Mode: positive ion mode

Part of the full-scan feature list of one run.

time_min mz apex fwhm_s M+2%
0.26 158.962 7.8e1 26 -
0.50 141.959 1.2e2 17 17
0.70 638.881 1.5e2 3 -
0.70 151.036 1.1e2 4 -
0.71 110.001 7.5e2 3 -
0.71 223.988 3.3e2 4 -
0.71 111.009 2.6e2 5 -
0.71 112.006 2.5e2 5 -
0.71 200.972 2.3e2 4 -
0.71 213.916 2.1e2 4 -
0.71 254.942 1.8e2 3 -
0.71 640.883 1.6e2 3 -
0.71 224.990 1.4e2 3 -
0.71 413.878 1.4e2 3 -
0.71 671.833 1.2e2 3 -
0.71 128.020 1.2e2 4 -
0.71 382.927 1.2e2 4 -
0.71 183.965 1.0e2 4 -
0.71 669.829 1.0e2 3 -
0.71 670.836 9.5e1 3 -
0.71 384.925 8.6e1 3 -
0.71 673.830 6.4e1 3 -
0.72 114.988 1.4e2 4 -
0.72 255.941 8.5e1 3 -
0.72 214.916 7.4e1 4 -
0.72 201.973 7.2e1 3 -
0.73 140.961 2.3e2 5 -
0.73 112.968 8.6e1 5 -
0.75 320.866 5.2e2 2 -
0.77 510.781 1.4e2 2 -
0.77 846.628 8.4e1 3 -
0.77 1157.463 6.6e1 2 -
0.77 932.595 6.5e1 3 -
0.77 594.744 5.9e1 3 -
0.78 208.885 6.1e2 3 -
0.78 526.756 5.3e2 3 -
0.78 274.873 3.9e2 3 -
0.78 780.639 1.5e2 3 -
0.78 190.912 1.4e2 3 -
0.78 864.598 1.4e2 3 -
0.78 1046.512 1.4e2 3 -
0.78 1284.408 1.1e2 3 -
0.78 1300.395 9.1e1 3 -
0.79 290.843 3.3e3 3 -
0.79 542.727 1.5e3 3 57
0.79 292.846 1.2e3 3 -
0.79 458.765 1.2e3 3 47
0.79 442.794 3.8e2 3 -
0.79 710.653 2.6e2 3 -
0.79 528.753 2.5e2 3 -
0.79 374.807 2.5e2 3 -
0.79 626.692 2.5e2 3 -
0.79 546.727 2.4e2 3 -
0.79 794.614 2.3e2 3 -
0.79 124.923 2.2e2 4 -
0.79 778.641 2.1e2 3 -
0.79 694.679 2.0e2 3 -
0.79 862.604 1.7e2 3 -
0.79 712.652 1.7e2 3 -
0.79 444.792 1.7e2 2 -
0.79 946.558 1.6e2 2 -
0.79 291.851 1.6e2 3 -
0.79 462.763 1.4e2 2 -
0.79 1114.485 1.1e2 3 -
0.79 276.875 1.0e2 4 -
0.79 1040.510 8.7e1 2 -
0.79 882.576 8.6e1 3 -
0.79 1031.519 8.4e1 2 -
0.79 1014.549 7.3e1 3 -
0.79 997.532 7.0e1 2 -
0.79 1210.426 6.8e1 2 -
0.79 1098.513 6.7e1 3 -
0.79 1286.411 6.3e1 2 -
0.79 990.549 5.7e1 2 -
0.79 1542.276 5.5e1 2 -
0.79 122.922 1.1e3 3 -
0.79 207.891 9.9e1 3 -
0.79 1370.380 7.5e1 3 -
0.80 208.972 8.6e2 2 -
0.80 212.848 2.1e2 5 -
0.82 171.016 7.7e2 2 -
0.82 175.117 2.2e2 3 -
0.82 222.029 2.2e2 2 -
0.82 105.110 1.1e2 2 -
0.83 133.060 1.9e2 3 -
0.83 184.074 1.6e2 3 -
0.84 147.076 2.1e2 4 -
0.84 305.135 1.0e2 3 -
0.85 148.059 4.3e2 4 -
0.85 130.047 3.5e2 4 -
0.85 104.070 1.2e2 2 -
0.85 102.055 1.0e2 4 -
0.87 215.019 1.8e2 4 -
0.87 177.062 7.0e1 3 -
0.87 118.089 6.4e1 4 -
0.88 219.027 1.2e2 4 -
0.90 455.113 5.8e2 2 -
0.90 457.112 1.0e2 3 -
0.90 197.007 1.0e2 2 -
0.90 159.051 6.7e1 3 -
